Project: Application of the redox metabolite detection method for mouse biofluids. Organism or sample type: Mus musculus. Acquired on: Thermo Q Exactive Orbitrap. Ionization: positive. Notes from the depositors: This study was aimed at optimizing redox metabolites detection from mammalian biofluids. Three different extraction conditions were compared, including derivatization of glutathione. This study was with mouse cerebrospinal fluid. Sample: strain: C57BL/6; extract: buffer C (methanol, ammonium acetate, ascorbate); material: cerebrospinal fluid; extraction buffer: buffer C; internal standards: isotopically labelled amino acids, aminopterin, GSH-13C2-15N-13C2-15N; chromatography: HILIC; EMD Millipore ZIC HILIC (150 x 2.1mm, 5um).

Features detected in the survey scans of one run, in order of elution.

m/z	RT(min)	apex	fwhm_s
372.065	16.53	4.1e4	269
300.923	16.53	2.6e4	36
179.128	16.53	2.2e4	26
158.137	16.55	2.4e4	68
285.200	16.55	2.2e4	71
149.071	16.55	2.1e4	59
124.076	16.55	1.9e4	14
244.933	16.63	2.5e4	41
166.046	16.63	2.4e4	68
154.123	16.63	2.3e4	66
224.185	16.63	2.1e4	15
202.069	16.65	2.6e4	101
154.097	16.65	2.1e4	11
280.162	16.68	2.7e4	104
457.157	16.68	2.4e4	65
408.272	16.68	1.9e4	17
79.021	16.70	2.8e4	84
166.064	16.70	2.6e4	32
468.389	16.70	2.2e4	65
221.138	16.70	2.2e4	44
405.299	16.70	2.0e4	33
268.190	16.73	2.5e4	119
118.065	16.73	2.0e4	12
200.201	16.73	2.0e4	35
234.134	16.73	1.8e4	41
159.065	16.75	2.1e4	21
572.487	16.75	2.1e4	17
424.363	16.75	1.9e4	50
143.118	16.78	3.2e4	276
126.055	16.78	3.2e4	142
126.091	16.78	2.6e4	12
89.071	16.78	2.3e4	29
155.990	16.78	2.2e4	42
413.884	16.78	2.0e4	20
153.066	16.78	1.9e4	15
141.102	16.80	2.2e4	72
137.096	16.80	2.1e4	21
114.066	16.80	1.9e4	17
236.113	16.83	3.4e4	220
375.902	16.83	2.5e4	38
136.076	16.83	2.2e4	11
168.158	16.83	2.0e4	35
165.091	16.83	2.0e4	36
191.128	16.83	2.0e4	17
109.101	16.85	3.6e4	290
759.220	16.85	2.5e4	24
334.873	16.88	2.1e4	48
99.055	16.88	2.1e4	9
139.018	16.90	1.0e5	14
185.154	16.90	2.8e4	26
418.893	16.90	2.0e4	51
239.128	16.93	2.6e4	83
359.922	16.93	2.1e4	38
166.086	16.93	2.1e4	32
217.107	16.95	2.3e4	12
234.149	16.98	2.5e4	151
294.122	16.98	2.0e4	12
195.088	16.98	1.9e4	21
97.076	16.98	1.9e4	27
129.139	17.03	2.4e4	103
196.105	17.08	2.3e4	18
196.133	17.08	1.9e4	26
124.076	17.08	1.9e4	14
580.322	17.11	4.9e4	160
340.267	17.11	4.3e4	309
664.461	17.11	2.3e4	41
189.148	17.11	2.3e4	23
163.112	17.11	1.9e4	27
159.100	17.11	1.9e4	24
126.128	17.13	2.4e4	29
89.107	17.13	2.1e4	69
193.122	17.13	2.1e4	66
156.077	17.13	1.9e4	47
234.134	17.13	1.9e4	11
139.018	17.16	9.6e4	18
173.154	17.16	2.5e4	50
141.066	17.16	2.0e4	14
250.051	17.18	2.2e4	39
215.973	17.18	2.0e4	30
144.102	17.21	2.6e4	175
137.046	17.21	2.1e4	56
465.376	17.21	1.9e4	15
203.143	17.21	1.9e4	39
327.078	17.23	2.4e4	78
298.922	17.23	1.8e4	17
155.082	17.26	1.9e4	42
120.044	17.28	3.3e4	323
413.884	17.28	2.2e4	53
179.035	17.28	2.2e4	29
199.133	17.28	2.0e4	14
230.139	17.28	1.9e4	23
139.018	17.31	8.7e4	14
415.211	17.31	2.3e4	26
195.983	17.31	2.1e4	33
101.107	17.31	2.0e4	24
119.082	17.33	3.3e4	44
418.893	17.33	2.5e4	59
218.895	17.33	2.2e4	32
400.856	17.33	2.0e4	53
173.117	17.33	2.0e4	17
88.112	17.36	2.6e4	157
139.087	17.36	2.1e4	91
182.024	17.36	2.0e4	11
142.134	17.36	1.9e4	45
149.071	17.36	1.9e4	56
98.984	17.38	5.3e4	39
125.038	17.38	3.8e4	11
274.910	17.38	2.8e4	17
177.112	17.38	2.2e4	56
375.937	17.41	5.3e4	213
188.129	17.41	2.7e4	35
394.352	17.41	2.2e4	42
151.075	17.43	2.1e4	72
74.099	17.46	5.4e4	17
126.128	17.46	2.5e4	18
140.118	17.46	2.4e4	18
89.107	17.46	2.2e4	11
256.983	17.48	4.4e4	83
250.994	17.48	2.7e4	91
760.218	17.48	2.3e4	69
158.137	17.48	2.2e4	26
189.148	17.48	2.1e4	35
297.925	17.48	1.9e4	18
257.967	17.51	6.0e4	151
112.095	17.51	2.4e4	128
759.220	17.51	2.3e4	77
400.882	17.51	1.9e4	18
452.880	17.53	3.7e4	137
79.021	17.53	2.3e4	30
312.228	17.53	2.1e4	12
187.133	17.56	2.1e4	65
74.094	17.58	3.9e4	39
143.082	17.58	2.0e4	112
200.201	17.58	2.0e4	15
136.076	17.58	1.9e4	59
116.071	17.58	1.9e4	27
240.142	17.61	2.9e4	87
125.038	17.61	2.4e4	26
180.110	17.61	2.2e4	18
278.269	17.61	2.1e4	98
150.091	17.61	1.9e4	32
84.044	17.61	1.9e4	41
550.217	17.63	2.3e4	54
115.075	17.63	2.2e4	60
103.131	17.63	1.9e4	18
159.157	17.63	1.9e4	24
148.025	17.63	1.9e4	38
139.018	17.66	9.8e4	15
89.071	17.66	2.2e4	83
449.366	17.66	2.1e4	53
346.982	17.68	3.1e4	137
222.965	17.68	2.4e4	24
140.118	17.68	2.3e4	33
118.123	17.68	2.2e4	101
202.069	17.68	2.2e4	18
526.431	17.68	2.1e4	23
163.071	17.71	1.0e5	35
152.118	17.71	2.2e4	11
472.339	17.71	1.9e4	26
181.939	17.76	3.9e4	33
179.990	17.76	3.1e4	112
100.087	17.76	2.5e4	60
126.128	17.76	2.5e4	21
200.128	17.76	2.4e4	30
140.082	17.76	2.2e4	42
154.123	17.76	2.0e4	56
176.103	17.78	9.4e4	36
222.112	17.78	2.7e4	180
309.227	17.78	1.9e4	45
488.358	17.81	2.6e4	15
312.228	17.81	2.6e4	11
164.128	17.81	2.5e4	94
169.170	17.81	2.3e4	258
134.118	17.81	2.0e4	12
314.147	17.83	2.6e4	106
217.107	17.83	2.2e4	69
335.907	17.83	2.0e4	36
297.960	17.86	9.5e4	173
274.944	17.86	8.9e4	202
251.978	17.86	2.9e4	146
664.461	17.86	2.2e4	62
196.105	17.86	1.9e4	35
233.967	17.88	7.1e4	151
311.944	17.88	4.2e4	178
221.017	17.88	3.7e4	119
155.990	17.88	2.6e4	118
182.024	17.88	2.5e4	15
195.983	17.88	2.1e4	9
139.087	17.88	2.1e4	97
144.102	17.88	2.1e4	100
152.071	17.88	2.0e4	48
203.993	17.88	2.0e4	30
280.983	17.91	4.3e4	136
141.066	17.91	2.1e4	107
374.903	17.94	1.4e5	240
274.994	17.94	8.6e4	139
201.160	17.94	2.7e4	124
230.175	17.94	2.4e4	97
203.143	17.94	2.3e4	50
405.299	17.94	2.3e4	53
174.112	17.94	2.0e4	15
156.077	17.94	1.9e4	45
185.117	17.96	3.0e4	202
141.102	17.96	2.7e4	84
91.054	17.96	2.0e4	9
101.071	17.96	2.0e4	42
204.087	17.96	1.9e4	14
109.076	17.96	1.8e4	113
174.001	17.99	6.6e4	158
352.921	17.99	4.0e4	178
251.046	17.99	2.2e4	56
157.170	17.99	2.1e4	27
87.044	17.99	2.1e4	24
403.305	17.99	1.9e4	20
137.096	18.01	2.2e4	74
193.122	18.01	2.1e4	116
121.101	18.01	2.0e4	24
400.882	18.04	2.1e4	18
139.018	18.06	8.5e4	12
251.070	18.06	2.8e4	178
166.046	18.06	2.5e4	65
157.086	18.06	2.4e4	68
220.133	18.06	2.1e4	23
84.044	18.06	2.1e4	51
159.065	18.06	1.9e4	21
165.100	18.09	2.4e4	45
170.165	18.09	2.3e4	60
116.071	18.09	2.2e4	36
127.050	18.09	2.1e4	53
221.074	18.09	2.0e4	69
136.112	18.09	1.9e4	50
98.984	18.11	3.6e4	11
191.128	18.11	2.1e4	107
153.139	18.11	2.1e4	53
350.326	18.11	2.0e4	30
453.902	18.11	1.9e4	15
197.017	18.14	1.3e5	175
334.873	18.14	2.5e4	80
137.046	18.14	2.4e4	35
457.158	18.14	2.0e4	72
146.165	18.16	7.2e4	387
544.457	18.16	2.3e4	18
375.925	18.16	2.2e4	121
359.922	18.19	3.1e4	38
351.937	18.21	7.9e4	198
260.912	18.21	2.5e4	75
261.121	18.21	2.2e4	42
224.186	18.24	2.3e4	50
285.200	18.24	2.2e4	119
183.138	18.24	2.2e4	63
230.140	18.24	1.9e4	18
98.984	18.29	4.1e4	11
686.200	18.29	2.1e4	14
231.159	18.29	1.9e4	54
139.018	18.31	7.6e4	11
215.973	18.31	2.1e4	36
190.050	18.34	2.5e4	57
294.206	18.34	1.9e4	21
173.117	18.36	2.6e4	103
193.134	18.36	2.1e4	24
164.136	18.36	1.9e4	15
177.112	18.39	2.4e4	24
188.129	18.39	2.4e4	54
98.984	18.41	4.9e4	36
181.122	18.41	3.1e4	39
180.003	18.41	2.0e4	68
140.082	18.41	1.9e4	17
74.094	18.44	3.8e4	44
202.068	18.44	3.4e4	20
215.164	18.44	2.6e4	220
400.882	18.44	2.3e4	20
89.107	18.44	2.1e4	59
209.165	18.44	1.8e4	26
225.196	18.46	2.9e4	155
140.107	18.46	2.7e4	252
180.102	18.46	2.6e4	62
159.100	18.46	2.0e4	39
175.112	18.46	1.9e4	27
139.018	18.51	7.7e4	14
218.895	18.51	2.2e4	29
221.139	18.51	2.0e4	15
180.159	18.54	2.5e4	72
173.201	18.54	1.9e4	17
217.107	18.56	2.1e4	32
151.087	18.56	2.0e4	14
152.071	18.59	2.3e4	39
277.179	18.59	2.0e4	15
312.228	18.59	1.9e4	42
438.840	18.61	3.1e4	41
416.373	18.61	3.1e4	15
189.148	18.61	2.1e4	57
220.133	18.61	2.0e4	35
136.076	18.61	2.0e4	11
210.112	18.61	1.9e4	35
212.164	18.61	1.9e4	45
154.098	18.61	1.9e4	9
196.967	18.64	4.8e4	39
129.139	18.64	2.6e4	59
268.190	18.64	2.4e4	50
405.299	18.64	2.1e4	48
215.973	18.64	1.9e4	21
476.198	18.64	1.9e4	12
539.163	18.64	1.9e4	23
422.864	18.66	4.0e4	51
129.066	18.66	2.5e4	78
127.123	18.66	2.2e4	97
181.939	18.66	1.9e4	9
273.960	18.69	9.5e4	178
104.107	18.69	3.5e4	26
166.084	18.69	2.4e4	41
127.050	18.69	2.4e4	29
154.050	18.69	2.3e4	38
164.930	18.69	2.0e4	23
102.013	18.71	3.8e4	89
125.038	18.71	2.8e4	86
187.180	18.71	2.2e4	18
418.893	18.71	2.1e4	45
251.046	18.71	2.1e4	15
139.018	18.74	7.3e4	17
157.097	18.74	2.2e4	54
165.080	18.74	2.1e4	20
195.974	18.74	2.0e4	18
414.849	18.74	2.0e4	15
195.138	18.74	2.0e4	56
340.915	18.74	2.0e4	78
168.158	18.74	1.9e4	14
172.141	18.76	2.2e4	17
74.094	18.79	4.1e4	45
167.091	18.79	2.9e4	17
203.223	18.79	2.6e4	136
111.117	18.79	2.6e4	195
220.919	18.79	2.4e4	66
309.227	18.79	1.9e4	11
126.091	18.79	1.9e4	33
113.071	18.79	1.9e4	36
686.199	18.79	1.9e4	27
219.983	18.82	6.4e4	158
119.040	18.82	6.0e4	151
79.021	18.82	2.8e4	80
198.962	18.82	1.9e4	32
163.112	18.84	2.0e4	12
293.174	18.84	1.9e4	15
183.138	18.84	1.8e4	11
195.088	18.87	2.4e4	15
188.942	18.87	2.1e4	21
120.024	18.89	7.9e4	160
300.923	18.89	3.2e4	130
134.118	18.89	2.8e4	54
195.983	18.89	2.5e4	53
403.305	18.89	2.2e4	18
251.978	18.89	2.1e4	12
126.055	18.92	2.7e4	33
203.143	18.92	2.1e4	14
298.922	18.92	2.0e4	11
183.102	18.97	2.9e4	53
177.112	18.97	2.1e4	14
186.944	18.99	1.1e5	86
400.856	18.99	3.6e4	48
300.897	18.99	3.3e4	48
366.868	18.99	2.5e4	12
123.092	18.99	2.1e4	113
197.154	18.99	2.1e4	47
362.897	19.02	8.7e4	30
322.879	19.02	4.7e4	8
240.930	19.02	3.1e4	17
384.879	19.02	2.4e4	6
223.096	19.02	2.3e4	86
164.930	19.02	2.3e4	14
156.102	19.02	2.2e4	60
280.911	19.02	2.1e4	20
218.949	19.04	1.1e5	53
268.893	19.04	1.0e5	18
292.908	19.04	7.6e4	15
139.018	19.04	5.0e4	15
284.920	19.04	4.0e4	11
202.933	19.04	2.7e4	15
250.891	19.04	2.6e4	66
308.885	19.07	1.1e5	18
226.936	19.07	7.8e4	27
242.914	19.07	6.8e4	20
250.051	19.07	5.9e4	24
358.879	19.07	3.3e4	11
306.902	19.07	3.1e4	11
570.807	19.07	2.8e4	12
290.884	19.07	2.7e4	20
388.850	19.07	2.7e4	11
759.220	19.07	2.1e4	26
280.923	19.07	2.1e4	6
414.849	19.09	7.1e4	15
374.857	19.09	6.9e4	17
454.842	19.09	4.5e4	15
398.872	19.09	3.7e4	15
464.843	19.09	3.0e4	15
480.821	19.09	2.9e4	11
138.103	19.09	2.0e4	27
546.793	19.12	5.7e4	17
241.154	19.12	5.2e4	86
332.900	19.12	3.3e4	9
128.071	19.12	2.9e4	63
346.894	19.12	2.4e4	11
